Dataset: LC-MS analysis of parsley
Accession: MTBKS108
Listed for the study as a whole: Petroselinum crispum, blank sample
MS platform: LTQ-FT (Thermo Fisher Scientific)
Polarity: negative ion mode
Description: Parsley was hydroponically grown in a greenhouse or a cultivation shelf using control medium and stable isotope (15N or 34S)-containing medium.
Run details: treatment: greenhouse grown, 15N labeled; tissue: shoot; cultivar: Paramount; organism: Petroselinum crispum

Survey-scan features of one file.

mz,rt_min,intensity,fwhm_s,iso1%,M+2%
643.2246,41.52,8.0e4,16,31,-
843.2566,41.52,2.9e4,16,37,-
829.2784,41.52,2.7e4,18,47,-
751.1860,41.52,2.7e4,16,38,-
657.2399,41.52,2.0e4,12,26,-
695.2193,41.52,1.7e4,18,36,-
781.2199,41.52,1.7e4,12,-,-
885.3032,41.52,1.7e4,12,-,-
481.1932,41.52,1.6e4,20,-,-
841.2043,41.55,5.5e4,12,34,10
325.0932,41.55,3.5e4,8,-,-
387.1664,41.55,2.6e4,20,27,-
627.2510,41.55,2.0e4,14,-,-
785.2514,41.55,1.6e4,23,50,-
561.2193,41.58,5.6e4,12,27,-
487.1462,41.58,5.5e4,16,18,-
737.2877,41.58,3.1e4,14,29,-
791.2618,41.58,2.9e4,16,41,-
683.3132,41.58,2.8e4,16,31,-
581.1881,41.58,1.9e4,18,-,-
781.1471,41.62,5.1e4,18,-,-
373.1872,41.62,4.0e4,16,-,-
847.3246,41.62,3.9e4,14,41,-
755.2534,41.62,2.6e4,12,28,-
807.3302,41.62,2.5e4,14,39,-
417.1771,41.62,2.5e4,20,23,-
963.4072,41.62,2.4e4,14,43,-
761.2666,41.62,2.3e4,14,39,-
925.3936,41.62,2.1e4,12,-,-
903.3137,41.62,1.8e4,12,48,-
889.3707,41.62,1.7e4,12,42,-
833.3446,41.65,8.0e4,14,39,8
741.2611,41.65,6.3e4,12,36,-
1033.4339,41.65,3.0e4,14,41,-
877.3354,41.65,2.2e4,12,48,-
763.3394,41.65,2.1e4,18,34,-
581.6728,41.65,1.8e4,12,-,-
650.0983,41.65,1.7e4,31,-,-
526.2790,41.65,1.6e4,18,-,-
873.3030,41.69,8.4e4,28,37,-
325.0933,41.69,6.2e4,14,22,-
335.1714,41.69,3.6e4,14,16,-
581.6446,41.69,2.3e4,22,-,-
539.2349,41.69,2.3e4,14,-,-
587.2349,41.69,2.1e4,16,41,-
526.2517,41.69,2.0e4,20,-,-
811.2305,41.69,2.0e4,12,52,-
751.3398,41.69,1.8e4,12,34,-
831.3294,41.69,1.7e4,16,54,-
879.3862,41.72,8.2e4,12,42,-
923.3769,41.72,6.3e4,12,41,-
927.3141,41.72,3.1e4,16,60,16
797.3814,41.72,2.8e4,12,45,-
607.2613,41.72,2.6e4,14,27,-
801.2954,41.72,2.2e4,12,43,22
631.1885,41.72,2.2e4,32,30,-
477.1668,41.72,2.1e4,14,-,-
787.3029,41.76,9.2e4,12,34,-
345.1558,41.76,5.9e4,47,-,-
893.3655,41.76,4.6e4,16,41,23
723.3082,41.76,2.6e4,14,32,-
524.1992,41.76,2.1e4,12,-,-
413.1851,41.79,8.9e4,16,18,5
511.1464,41.79,7.0e4,16,25,-
875.3943,41.79,4.2e4,12,44,8
526.2580,41.79,2.1e4,20,-,-
878.3742,41.79,2.0e4,18,-,-
263.0928,41.82,4.0e4,14,14,-
853.3716,41.82,3.8e4,31,48,-
497.1800,41.82,2.1e4,16,27,33
581.6556,41.82,2.1e4,18,-,-
650.0810,41.82,2.0e4,16,-,-
855.3510,41.82,2.0e4,18,46,-
799.3032,41.86,9.0e4,14,34,-
307.1401,41.86,6.8e4,16,13,-
979.3659,41.86,4.1e4,14,47,-
505.1487,41.86,3.9e4,22,23,-
525.2194,41.86,2.9e4,23,-,-
857.3092,41.86,2.7e4,16,40,-
951.3345,41.86,2.1e4,12,56,-
526.2633,41.86,2.0e4,20,-,-
613.9748,41.86,1.6e4,14,-,-
935.3762,41.89,3.1e4,14,33,-
639.2511,41.89,2.5e4,16,32,-
879.3696,41.89,2.5e4,12,-,-
923.4131,41.89,2.1e4,12,56,-
747.3293,41.89,1.7e4,10,-,-
469.1356,41.89,1.7e4,20,-,-
337.0932,41.92,8.0e4,20,14,-
629.2089,41.92,4.1e4,14,-,-
653.3026,41.92,3.8e4,14,33,-
723.3653,41.92,3.4e4,12,25,-
863.3195,41.92,2.9e4,25,40,-
1035.4492,41.92,2.8e4,14,48,-
579.1935,41.92,2.7e4,14,19,-
777.2818,41.92,2.1e4,12,46,-
463.1251,41.92,2.1e4,18,-,-
581.6628,41.92,1.9e4,47,-,-
423.1301,41.96,3.2e4,20,-,-
545.2245,41.96,2.9e4,17,24,-
